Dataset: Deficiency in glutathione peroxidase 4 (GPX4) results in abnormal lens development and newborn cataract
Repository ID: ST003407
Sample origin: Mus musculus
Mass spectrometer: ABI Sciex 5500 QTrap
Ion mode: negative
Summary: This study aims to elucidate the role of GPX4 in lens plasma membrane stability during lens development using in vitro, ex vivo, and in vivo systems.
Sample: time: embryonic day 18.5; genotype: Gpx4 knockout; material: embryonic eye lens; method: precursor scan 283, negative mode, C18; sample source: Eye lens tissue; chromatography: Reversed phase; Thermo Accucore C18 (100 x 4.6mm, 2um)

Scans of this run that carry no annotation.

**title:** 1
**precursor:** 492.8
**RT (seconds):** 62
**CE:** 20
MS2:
	301.0 / 12
	309.0 / 14
	321.1 / 14
	323.0 / 8
	327.0 / 9
	329.0 / 27
	341.0 / 13
	347.1 / 8
	349.0 / 19
	350.9 / 16
	364.9 / 19
	368.9 / 14
	387.0 / 10
	388.9 / 18
	392.9 / 21
	409.0 / 12
	412.9 / 22
	433.0 / 14
	452.9 / 25
	472.9 / 31
	475.0 / 18
	492.9 / 100

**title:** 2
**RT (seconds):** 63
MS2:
	455.8 / 62
	964.8 / 100

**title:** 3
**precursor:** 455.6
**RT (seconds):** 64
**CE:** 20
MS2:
	179.0 / 19
	181.9 / 14
	282.9 / 29
	291.9 / 14
	304.0 / 12
	306.0 / 12
	312.0 / 29
	332.0 / 26
	336.0 / 23
	347.9 / 18
	353.8 / 21
	372.0 / 12
	375.9 / 20
	395.9 / 39
	399.2 / 12
	414.9 / 14
	415.9 / 23
	435.9 / 37
	437.8 / 16
	438.0 / 28
	455.3 / 19
	455.9 / 100

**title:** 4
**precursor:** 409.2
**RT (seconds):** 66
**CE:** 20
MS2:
	213.0 / 4
	276.9 / 6
	283.1 / 5
	284.9 / 7
	292.9 / 6
	294.9 / 14
	301.0 / 10
	305.0 / 40
	309.0 / 10
	312.9 / 20
	321.0 / 5
	323.0 / 6
	325.0 / 12
	329.0 / 22
	341.0 / 8
	345.0 / 6
	349.0 / 18
	351.0 / 4
	368.9 / 29
	388.9 / 30
	391.0 / 14
	408.9 / 100

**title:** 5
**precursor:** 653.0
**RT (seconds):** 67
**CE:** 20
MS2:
	305.0 / 18
	307.2 / 23
	310.9 / 24
	333.0 / 33
	365.0 / 21
	369.0 / 23
	375.0 / 21
	381.0 / 26
	385.0 / 18
	424.9 / 24
	429.0 / 33
	448.9 / 32
	468.9 / 21
	488.9 / 20
	508.9 / 31
	532.9 / 33
	545.0 / 17
	570.8 / 23
	573.0 / 20
	633.0 / 33
	635.0 / 22
	652.9 / 100

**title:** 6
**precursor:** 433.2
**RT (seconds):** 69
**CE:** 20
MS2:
	156.1 / 8
	172.1 / 100
	183.0 / 11
	214.1 / 88
	269.0 / 12
	289.0 / 13
	301.0 / 14
	307.0 / 8
	309.1 / 27
	313.0 / 9
	315.0 / 8
	329.0 / 28
	333.0 / 10
	333.4 / 9
	344.9 / 17
	352.9 / 28
	355.0 / 9
	373.0 / 41
	393.0 / 35
	412.9 / 25
	415.0 / 11
	432.9 / 88

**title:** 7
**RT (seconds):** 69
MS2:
	562.7 / 100

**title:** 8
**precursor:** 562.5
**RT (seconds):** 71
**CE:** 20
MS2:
	305.1 / 12
	311.2 / 13
	317.0 / 18
	333.0 / 21
	339.0 / 24
	352.9 / 16
	354.9 / 21
	370.9 / 100
	379.0 / 29
	387.0 / 23
	394.9 / 38
	397.0 / 15
	413.0 / 14
	418.9 / 27
	438.9 / 18
	462.9 / 21
	478.9 / 16
	502.9 / 29
	522.9 / 36
	542.9 / 21
	562.5 / 63
	562.8 / 87

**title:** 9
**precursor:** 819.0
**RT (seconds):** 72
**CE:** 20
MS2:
	307.0 / 100
	324.9 / 34
	363.0 / 40
	414.9 / 43
	417.0 / 58
	456.9 / 40
	459.0 / 37
	460.9 / 36
	473.1 / 39
	490.9 / 37
	500.9 / 46
	528.9 / 36
	534.9 / 44
	552.8 / 38
	554.9 / 71
	567.0 / 66
	634.9 / 67
	639.0 / 34
	654.9 / 41
	778.8 / 62
	798.9 / 47
	818.9 / 82

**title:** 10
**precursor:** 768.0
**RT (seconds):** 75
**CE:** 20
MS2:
	315.1 / 21
	324.0 / 22
	365.0 / 36
	366.1 / 30
	377.0 / 56
	383.2 / 26
	390.9 / 33
	417.9 / 25
	451.0 / 38
	504.0 / 45
	523.9 / 35
	565.6 / 100
	567.6 / 93
	573.7 / 33
	583.9 / 46
	593.0 / 26
	635.8 / 28
	680.1 / 68
	687.8 / 40
	708.0 / 24
	724.0 / 30
	767.9 / 75

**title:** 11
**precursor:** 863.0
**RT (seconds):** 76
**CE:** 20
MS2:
	319.0 / 62
	353.0 / 52
	355.1 / 76
	393.0 / 95
	403.0 / 86
	418.9 / 52
	443.0 / 48
	476.9 / 79
	481.0 / 88
	502.9 / 93
	510.9 / 50
	554.9 / 60
	573.9 / 48
	607.0 / 74
	659.8 / 50
	660.9 / 50
	678.9 / 62
	718.9 / 50
	762.9 / 57
	782.8 / 48
	802.8 / 57
	862.9 / 100

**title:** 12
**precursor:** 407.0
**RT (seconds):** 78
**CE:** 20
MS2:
	215.0 / 6
	274.9 / 66
	283.0 / 8
	292.9 / 90
	299.0 / 9
	301.0 / 7
	303.0 / 6
	305.0 / 6
	307.0 / 13
	310.9 / 85
	319.0 / 8
	323.1 / 7
	327.0 / 8
	339.0 / 7
	343.0 / 6
	347.0 / 19
	359.0 / 7
	367.0 / 21
	370.8 / 15
	386.9 / 25
	388.8 / 25
	406.9 / 100

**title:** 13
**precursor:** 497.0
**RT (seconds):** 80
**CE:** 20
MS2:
	301.0 / 7
	305.0 / 11
	307.0 / 11
	313.0 / 19
	333.0 / 31
	349.0 / 8
	353.0 / 23
	369.0 / 12
	371.0 / 16
	373.0 / 18
	390.9 / 8
	392.9 / 14
	396.9 / 16
	413.0 / 8
	416.9 / 13
	417.3 / 7
	432.9 / 13
	437.0 / 17
	453.0 / 11
	456.9 / 19
	477.0 / 39
	496.9 / 100

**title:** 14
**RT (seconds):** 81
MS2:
	446.0 / 100

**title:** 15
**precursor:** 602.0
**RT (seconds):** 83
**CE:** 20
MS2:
	325.0 / 16
	333.4 / 9
	334.0 / 11
	349.0 / 9
	355.0 / 17
	367.0 / 21
	372.0 / 10
	374.9 / 10
	390.0 / 14
	392.9 / 39
	396.0 / 9
	398.0 / 17
	438.0 / 11
	457.9 / 14
	461.9 / 12
	477.9 / 15
	522.0 / 17
	541.9 / 12
	561.9 / 29
	581.9 / 18
	584.0 / 15
	601.9 / 100

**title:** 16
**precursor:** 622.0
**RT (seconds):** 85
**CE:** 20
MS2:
	172.1 / 19
	305.0 / 27
	308.9 / 14
	309.9 / 17
	325.0 / 21
	345.1 / 22
	356.1 / 19
	397.9 / 36
	422.0 / 28
	438.0 / 24
	455.9 / 29
	457.9 / 37
	481.9 / 19
	488.0 / 19
	502.0 / 16
	532.8 / 16
	535.7 / 22
	541.9 / 42
	561.9 / 29
	582.0 / 28
	602.0 / 25
	622.0 / 100

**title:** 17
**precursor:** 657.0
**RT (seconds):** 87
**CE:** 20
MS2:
	301.1 / 18
	307.0 / 15
	368.9 / 17
	391.0 / 15
	408.9 / 24
	415.0 / 17
	419.0 / 20
	426.9 / 15
	432.9 / 20
	451.0 / 21
	453.1 / 19
	454.9 / 26
	472.9 / 16
	476.8 / 17
	492.9 / 20
	535.0 / 23
	576.9 / 17
	597.0 / 25
	616.9 / 31
	637.0 / 60
	638.9 / 24
	656.9 / 100

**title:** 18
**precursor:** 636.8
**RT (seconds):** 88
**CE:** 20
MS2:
	315.0 / 15
	323.1 / 11
	357.0 / 13
	368.9 / 13
	373.0 / 14
	381.0 / 13
	386.9 / 12
	393.0 / 13
	448.9 / 14
	450.9 / 10
	452.9 / 25
	472.9 / 12
	480.9 / 18
	492.9 / 20
	508.9 / 11
	512.9 / 11
	516.9 / 11
	556.9 / 13
	576.9 / 20
	596.9 / 21
	616.9 / 31
	636.9 / 100

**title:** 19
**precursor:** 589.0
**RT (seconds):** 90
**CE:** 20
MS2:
	306.9 / 18
	309.0 / 10
	315.0 / 11
	335.0 / 10
	343.0 / 9
	345.1 / 10
	365.1 / 10
	370.9 / 15
	379.0 / 11
	383.0 / 18
	393.0 / 14
	401.0 / 10
	418.8 / 11
	424.9 / 21
	469.1 / 15
	476.9 / 20
	481.0 / 23
	503.0 / 20
	509.0 / 44
	528.9 / 24
	568.9 / 43
	588.9 / 100

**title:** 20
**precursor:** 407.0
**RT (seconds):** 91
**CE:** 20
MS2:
	189.1 / 4
	237.1 / 5
	270.9 / 4
	274.9 / 4
	278.9 / 4
	299.0 / 7
	301.0 / 8
	303.0 / 8
	307.0 / 12
	319.0 / 19
	323.0 / 11
	327.0 / 18
	339.0 / 17
	343.0 / 7
	347.0 / 13
	347.1 / 12
	359.0 / 5
	363.0 / 5
	367.0 / 52
	386.9 / 41
	389.0 / 9
	407.0 / 100

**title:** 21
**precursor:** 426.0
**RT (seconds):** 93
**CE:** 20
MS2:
	103.0 / 3
	105.1 / 3
	157.1 / 4
	172.2 / 7
	214.1 / 5
	220.9 / 7
	258.0 / 4
	264.2 / 4
	302.0 / 6
	312.0 / 5
	322.1 / 3
	326.0 / 4
	340.0 / 5
	346.1 / 21
	351.0 / 3
	358.1 / 19
	366.0 / 12
	378.0 / 6
	380.2 / 5
	386.0 / 14
	405.9 / 14
	426.1 / 100

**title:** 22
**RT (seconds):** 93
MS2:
	495.6 / 100

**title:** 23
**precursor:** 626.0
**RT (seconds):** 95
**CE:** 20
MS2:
	210.8 / 23
	295.8 / 26
	326.8 / 31
	349.0 / 33
	362.4 / 54
	369.0 / 21
	380.0 / 18
	422.2 / 100
	428.0 / 87
	431.9 / 36
	438.0 / 21
	454.9 / 51
	461.8 / 28
	465.9 / 31
	469.9 / 41
	482.0 / 56
	519.9 / 26
	525.9 / 31
	565.9 / 33
	605.9 / 62
	625.9 / 87
	626.1 / 31

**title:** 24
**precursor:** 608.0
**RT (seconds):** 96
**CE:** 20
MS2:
	210.9 / 12
	310.1 / 16
	327.2 / 16
	330.2 / 15
	404.0 / 22
	407.9 / 13
	412.0 / 14
	423.9 / 15
	441.9 / 31
	443.9 / 18
	457.0 / 12
	462.0 / 12
	472.0 / 12
	482.9 / 12
	484.0 / 19
	488.0 / 22
	504.0 / 31
	527.9 / 27
	547.9 / 16
	567.9 / 35
	587.9 / 27
	608.0 / 100

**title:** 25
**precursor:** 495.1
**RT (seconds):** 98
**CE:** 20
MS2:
	305.1 / 10
	307.0 / 19
	311.0 / 20
	331.0 / 16
	343.0 / 13
	346.9 / 9
	351.0 / 29
	357.0 / 10
	367.0 / 9
	371.0 / 19
	375.0 / 19
	387.0 / 13
	391.0 / 25
	394.9 / 19
	407.0 / 9
	409.0 / 12
	414.9 / 41
	434.9 / 33
	437.0 / 11
	454.9 / 44
	474.9 / 19
	494.9 / 100

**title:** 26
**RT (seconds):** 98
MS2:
	477.2 / 100

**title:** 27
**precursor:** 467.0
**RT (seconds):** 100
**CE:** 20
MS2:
	214.1 / 11
	283.0 / 8
	301.0 / 12
	303.1 / 18
	315.1 / 9
	319.0 / 13
	321.0 / 9
	323.0 / 23
	331.0 / 7
	339.0 / 6
	341.0 / 6
	343.0 / 19
	347.0 / 16
	363.0 / 15
	367.0 / 25
	387.0 / 24
	398.9 / 6
	406.9 / 32
	426.9 / 25
	447.0 / 34
	448.9 / 8
	467.0 / 100

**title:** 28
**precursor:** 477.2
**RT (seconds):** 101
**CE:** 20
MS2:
	303.0 / 7
	319.1 / 7
	325.5 / 8
	331.0 / 7
	333.0 / 30
	348.9 / 8
	351.0 / 17
	353.0 / 8
	356.9 / 12
	368.9 / 11
	370.9 / 8
	373.0 / 16
	377.0 / 18
	391.0 / 8
	396.9 / 25
	403.0 / 8
	409.0 / 13
	416.9 / 42
	436.9 / 28
	456.9 / 41
	458.9 / 8
	476.9 / 100

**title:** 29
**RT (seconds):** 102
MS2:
	416.0 / 100

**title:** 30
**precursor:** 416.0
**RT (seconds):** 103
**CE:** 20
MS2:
	115.1 / 15
	155.2 / 9
	175.0 / 6
	201.1 / 6
	243.1 / 7
	300.1 / 10
	308.0 / 8
	312.1 / 7
	314.0 / 6
	316.0 / 10
	328.0 / 10
	330.0 / 5
	335.9 / 12
	341.9 / 6
	356.0 / 28
	370.1 / 27
	376.0 / 5
	376.1 / 5
	380.0 / 12
	396.0 / 37
	397.9 / 27
	416.0 / 100

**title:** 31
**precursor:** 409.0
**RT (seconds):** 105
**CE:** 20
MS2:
	115.0 / 21
	172.1 / 18
	175.0 / 14
	200.2 / 16
	221.0 / 6
	277.1 / 19
	285.0 / 5
	301.0 / 12
	305.0 / 25
	309.0 / 11
	325.0 / 8
	329.1 / 11
	341.0 / 10
	345.0 / 9
	349.0 / 16
	363.0 / 5
	365.0 / 10
	369.0 / 22
	381.0 / 5
	388.9 / 28
	391.0 / 8
	409.0 / 100

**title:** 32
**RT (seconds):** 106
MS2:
	456.2 / 100
	469.5 / 80

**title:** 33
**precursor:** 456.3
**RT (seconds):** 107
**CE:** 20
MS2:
	104.0 / 100
	153.0 / 10
	159.0 / 8
	163.0 / 19
	171.2 / 8
	172.1 / 8
	205.1 / 14
	207.1 / 5
	233.1 / 7
	283.1 / 15
	283.4 / 8
	305.9 / 8
	311.1 / 6
	312.0 / 11
	326.9 / 6
	333.1 / 16
	352.0 / 6
	382.1 / 15
	397.0 / 12
	410.0 / 22
	415.9 / 6
	456.0 / 83

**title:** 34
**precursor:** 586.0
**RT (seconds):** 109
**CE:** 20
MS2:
	169.0 / 15
	172.2 / 22
	299.0 / 8
	312.0 / 15
	328.0 / 10
	353.0 / 15
	356.1 / 10
	357.0 / 35
	369.0 / 30
	408.0 / 8
	437.9 / 15
	470.2 / 8
	505.9 / 50
	539.9 / 15
	545.9 / 12
	565.9 / 12
	568.1 / 35
	585.9 / 100
	586.3 / 15

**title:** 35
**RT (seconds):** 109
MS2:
	556.0 / 100

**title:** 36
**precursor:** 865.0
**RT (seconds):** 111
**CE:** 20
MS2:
	321.1 / 44
	342.9 / 34
	365.0 / 66
	390.9 / 59
	418.9 / 41
	459.0 / 44
	470.9 / 34
	476.9 / 37
	480.9 / 44
	491.0 / 37
	521.0 / 59
	534.8 / 44
	569.0 / 51
	609.8 / 44
	634.9 / 37
	640.9 / 100
	700.8 / 41
	720.9 / 34
	724.8 / 39
	846.9 / 34
	864.8 / 88
	865.3 / 37

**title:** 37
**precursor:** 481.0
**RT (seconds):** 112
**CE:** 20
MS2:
	261.0 / 9
	301.0 / 12
	305.1 / 10
	307.1 / 9
	317.0 / 26
	324.0 / 8
	329.0 / 12
	337.0 / 44
	339.0 / 13
	345.0 / 12
	353.0 / 10
	355.0 / 11
	357.0 / 25
	361.0 / 14
	377.0 / 14
	381.0 / 11
	393.0 / 10
	400.9 / 15
	420.9 / 19
	440.9 / 32
	460.9 / 33
	481.0 / 100

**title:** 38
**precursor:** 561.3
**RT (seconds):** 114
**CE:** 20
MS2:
	299.2 / 13
	307.0 / 17
	309.0 / 24
	333.0 / 22
	337.0 / 25
	352.9 / 13
	357.0 / 33
	369.0 / 15
	377.0 / 23
	393.0 / 17
	396.9 / 30
	399.0 / 15
	416.9 / 34
	421.0 / 14
	436.9 / 12
	456.9 / 16
	480.9 / 31
	501.0 / 17
	520.9 / 20
	540.9 / 26
	543.0 / 12
	560.9 / 100

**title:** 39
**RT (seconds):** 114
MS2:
	408.7 / 100

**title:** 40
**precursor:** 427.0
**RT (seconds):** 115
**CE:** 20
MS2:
	209.2 / 5
	209.5 / 8
	301.0 / 10
	303.2 / 6
	307.6 / 5
	310.9 / 6
	314.9 / 5
	319.0 / 13
	323.0 / 15
	327.0 / 6
	339.1 / 8
	341.0 / 6
	343.0 / 11
	347.0 / 18
	362.9 / 8
	363.1 / 6
	367.0 / 35
	381.1 / 6
	386.9 / 32
	406.9 / 35
	408.9 / 10
	426.9 / 100

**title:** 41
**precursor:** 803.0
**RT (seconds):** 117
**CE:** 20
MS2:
	311.1 / 34
	383.0 / 36
	439.0 / 33
	442.9 / 36
	458.9 / 32
	479.0 / 50
	511.0 / 38
	515.0 / 38
	518.9 / 30
	532.9 / 30
	539.0 / 41
	550.9 / 50
	558.9 / 40
	578.9 / 51
	598.9 / 46
	600.8 / 30
	638.9 / 53
	702.9 / 36
	722.9 / 33
	742.9 / 42
	782.9 / 35
	802.8 / 100

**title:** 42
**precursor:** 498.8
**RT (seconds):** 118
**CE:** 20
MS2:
	301.0 / 18
	307.0 / 21
	311.0 / 14
	315.0 / 23
	319.1 / 14
	331.1 / 30
	333.0 / 14
	335.0 / 26
	351.0 / 13
	354.9 / 18
	371.0 / 14
	375.0 / 22
	392.9 / 21
	395.0 / 23
	399.0 / 30
	414.9 / 18
	418.9 / 21
	438.9 / 51
	458.9 / 30
	478.9 / 39
	480.9 / 14
	498.9 / 100

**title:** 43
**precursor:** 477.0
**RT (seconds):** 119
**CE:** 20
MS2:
	249.1 / 7
	305.0 / 9
	309.1 / 8
	313.0 / 15
	323.1 / 13
	331.0 / 15
	333.0 / 28
	352.9 / 19
	357.0 / 13
	372.9 / 13
	377.0 / 11
	388.9 / 9
	392.9 / 16
	395.0 / 9
	397.0 / 25
	413.0 / 7
	416.9 / 31
	431.1 / 9
	436.9 / 22
	448.9 / 8
	456.9 / 28
	477.0 / 100

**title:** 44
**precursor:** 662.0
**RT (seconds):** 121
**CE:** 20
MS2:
	305.1 / 35
	315.0 / 30
	326.0 / 23
	343.0 / 24
	345.0 / 29
	418.0 / 30
	428.0 / 50
	438.0 / 24
	458.0 / 86
	477.9 / 50
	496.0 / 27
	498.1 / 31
	501.9 / 25
	514.0 / 27
	518.0 / 44
	521.9 / 23
	538.1 / 56
	561.9 / 54
	581.9 / 34
	641.9 / 31
	661.9 / 100
	662.1 / 53

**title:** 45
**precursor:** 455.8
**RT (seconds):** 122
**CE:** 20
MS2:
	159.1 / 5
	179.0 / 11
	181.1 / 7
	214.2 / 4
	221.2 / 4
	223.0 / 6
	227.9 / 5
	232.0 / 9
	239.0 / 6
	269.1 / 10
	283.1 / 100
	310.9 / 17
	312.0 / 11
	312.5 / 4
	332.0 / 11
	352.0 / 6
	356.0 / 5
	407.9 / 5
	415.9 / 6
	435.9 / 12
	437.9 / 8
	455.9 / 46

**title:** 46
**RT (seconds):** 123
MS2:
	408.2 / 33
	417.4 / 50
	432.0 / 33
	455.6 / 67
	498.0 / 33
	539.7 / 100

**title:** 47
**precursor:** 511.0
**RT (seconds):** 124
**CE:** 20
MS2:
	303.0 / 19
	307.0 / 32
	323.0 / 14
	327.0 / 28
	337.0 / 12
	341.0 / 16
	345.0 / 24
	347.0 / 32
	362.9 / 12
	366.9 / 25
	371.0 / 18
	386.9 / 26
	389.0 / 14
	391.0 / 17
	406.9 / 27
	410.9 / 13
	425.0 / 12
	431.0 / 29
	450.9 / 20
	470.9 / 25
	490.9 / 29
	510.9 / 100

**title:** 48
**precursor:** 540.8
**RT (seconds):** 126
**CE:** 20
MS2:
	301.0 / 11
	313.0 / 13
	325.1 / 11
	333.0 / 12
	337.0 / 23
	353.0 / 11
	357.0 / 23
	373.0 / 11
	375.0 / 13
	377.0 / 24
	394.9 / 11
	397.0 / 24
	416.9 / 23
	420.9 / 15
	435.0 / 11
	437.0 / 15
	440.9 / 22
	460.9 / 24
	480.9 / 28
	500.9 / 25
	520.9 / 38
	540.9 / 100

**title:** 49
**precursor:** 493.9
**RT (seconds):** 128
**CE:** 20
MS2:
	172.1 / 4
	237.0 / 6
	279.2 / 5
	297.3 / 23
	306.0 / 5
	321.2 / 47
	326.0 / 4
	328.1 / 4
	330.0 / 6
	350.0 / 6
	366.0 / 6
	370.0 / 5
	374.0 / 4
	394.0 / 7
	413.9 / 4
	414.2 / 6
	433.9 / 7
	448.1 / 7
	453.9 / 7
	473.9 / 5
	476.2 / 5
	494.2 / 100

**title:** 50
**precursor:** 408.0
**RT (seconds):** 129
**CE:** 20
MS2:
	135.0 / 4
	140.1 / 3
	167.1 / 2
	196.1 / 8
	208.2 / 2
	210.1 / 3
	302.2 / 3
	304.0 / 3
	328.0 / 3
	340.1 / 4
	344.1 / 3
	346.2 / 4
	347.2 / 7
	348.1 / 3
	355.2 / 5
	362.2 / 7
	363.3 / 3
	364.2 / 7
	372.1 / 6
	387.9 / 3
	390.3 / 3
	408.2 / 100

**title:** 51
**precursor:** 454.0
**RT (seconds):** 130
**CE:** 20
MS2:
	172.1 / 11
	172.4 / 5
	195.1 / 13
	228.2 / 5
	229.2 / 8
	235.2 / 9
	237.2 / 92
	255.2 / 37
	255.5 / 9
	256.2 / 49
	257.2 / 81
	257.6 / 9
	281.2 / 9
	326.1 / 6
	330.0 / 5
	366.1 / 5
	392.2 / 5
	394.0 / 7
	408.3 / 6
	413.9 / 5
	434.0 / 6
	454.1 / 100

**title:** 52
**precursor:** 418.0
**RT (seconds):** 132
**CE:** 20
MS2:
	153.0 / 3
	181.0 / 3
	245.1 / 2
	281.2 / 3
	282.2 / 15
	298.0 / 3
	313.1 / 3
	318.0 / 4
	330.3 / 4
	335.4 / 3
	338.0 / 2
	346.2 / 4
	360.0 / 2
	362.1 / 4
	374.2 / 6
	377.9 / 2
	378.2 / 3
	379.9 / 3
	380.2 / 2
	382.0 / 5
	398.0 / 2
	418.2 / 100

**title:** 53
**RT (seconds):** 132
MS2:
	408.2 / 2
	419.6 / 5
	429.2 / 2
	480.3 / 40
	489.4 / 100
	498.5 / 4
	539.8 / 2
	552.5 / 5
	568.2 / 2
	662.4 / 4

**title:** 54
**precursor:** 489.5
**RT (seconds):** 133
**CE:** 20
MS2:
	283.1 / 100
	283.6 / 5
	445.1 / 1
	489.2 / 19
	489.6 / 1

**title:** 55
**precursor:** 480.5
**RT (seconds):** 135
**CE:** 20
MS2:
	153.0 / 2
	160.9 / 2
	162.9 / 2
	196.1 / 2
	214.1 / 2
	224.1 / 2
	242.1 / 1
	255.3 / 51
	281.3 / 1
	283.3 / 100
	283.8 / 1
	284.1 / 1
	323.1 / 1
	332.9 / 1
	374.9 / 2
	380.9 / 1
	421.0 / 1
	480.2 / 18

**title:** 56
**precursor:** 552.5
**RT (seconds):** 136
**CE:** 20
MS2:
	153.2 / 7
	281.2 / 8
	283.2 / 100
	301.0 / 5
	324.9 / 3
	340.9 / 6
	343.0 / 4
	347.0 / 4
	350.9 / 5
	367.0 / 13
	368.9 / 5
	379.0 / 3
	403.1 / 10
	423.9 / 4
	428.9 / 13
	453.0 / 3
	492.3 / 5
	492.9 / 12
	513.0 / 6
	552.2 / 26
	552.4 / 8
	552.9 / 27

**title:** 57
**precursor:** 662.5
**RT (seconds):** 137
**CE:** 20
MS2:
	283.1 / 100
	283.7 / 6
	359.1 / 3
	367.0 / 3
	379.0 / 3
	381.0 / 3
	386.0 / 3
	393.0 / 8
	414.9 / 6
	432.9 / 5
	458.9 / 7
	475.0 / 4
	478.9 / 5
	489.2 / 24
	498.9 / 4
	502.9 / 5
	516.9 / 4
	519.0 / 6
	602.9 / 8
	622.9 / 3
	643.0 / 11
	662.9 / 5

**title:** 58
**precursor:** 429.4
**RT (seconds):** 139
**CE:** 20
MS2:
	160.9 / 51
	172.1 / 16
	219.1 / 57
	242.9 / 16
	245.0 / 38
	257.1 / 14
	283.1 / 14
	301.2 / 16
	303.0 / 54
	305.0 / 81
	307.1 / 28
	309.0 / 14
	324.9 / 43
	329.0 / 49
	343.1 / 36
	365.2 / 32
	368.9 / 80
	383.1 / 20
	384.9 / 22
	389.0 / 100
	393.0 / 18
	409.0 / 57

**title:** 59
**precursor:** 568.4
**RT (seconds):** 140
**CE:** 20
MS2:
	126.0 / 2
	281.2 / 5
	282.2 / 4
	283.3 / 26
	313.0 / 2
	318.9 / 5
	320.9 / 8
	334.9 / 3
	353.0 / 2
	361.0 / 3
	387.1 / 2
	405.0 / 2
	424.9 / 3
	462.1 / 3
	508.3 / 8
	530.1 / 38
	530.4 / 2
	531.0 / 2
	532.1 / 100
	533.2 / 4
	550.9 / 4
	568.4 / 2

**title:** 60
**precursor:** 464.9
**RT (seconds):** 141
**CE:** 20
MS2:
	283.1 / 13
	299.0 / 19
	301.0 / 72
	305.2 / 18
	311.0 / 15
	317.1 / 22
	321.0 / 36
	328.9 / 11
	339.0 / 9
	341.0 / 39
	343.0 / 15
	347.0 / 12
	361.0 / 31
	364.9 / 16
	379.1 / 13
	385.0 / 27
	401.2 / 11
	404.9 / 33
	424.9 / 36
	444.9 / 35
	464.9 / 100
	465.2 / 79

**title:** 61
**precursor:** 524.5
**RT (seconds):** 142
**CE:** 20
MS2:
	153.0 / 75
	205.0 / 25
	225.2 / 43
	246.9 / 25
	255.3 / 73
	283.2 / 20
	303.1 / 18
	309.1 / 46
	311.2 / 19
	312.9 / 63
	353.1 / 27
	361.0 / 46
	380.9 / 40
	382.9 / 24
	401.0 / 48
	421.0 / 23
	424.9 / 37
	437.3 / 19
	445.0 / 75
	464.2 / 50
	504.9 / 100
	524.2 / 35

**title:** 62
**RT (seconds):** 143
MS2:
	425.6 / 54
	480.8 / 100
	489.1 / 73
	569.2 / 12

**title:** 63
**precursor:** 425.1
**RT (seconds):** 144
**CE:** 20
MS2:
	172.1 / 35
	214.2 / 26
	233.1 / 6
	281.0 / 13
	297.0 / 5
	298.9 / 6
	301.0 / 12
	303.0 / 9
	305.1 / 5
	321.0 / 20
	325.0 / 12
	333.0 / 6
	335.0 / 9
	345.0 / 23
	361.1 / 11
	364.9 / 20
	381.1 / 7
	384.9 / 25
	389.1 / 8
	404.9 / 28
	406.9 / 9
	424.9 / 100
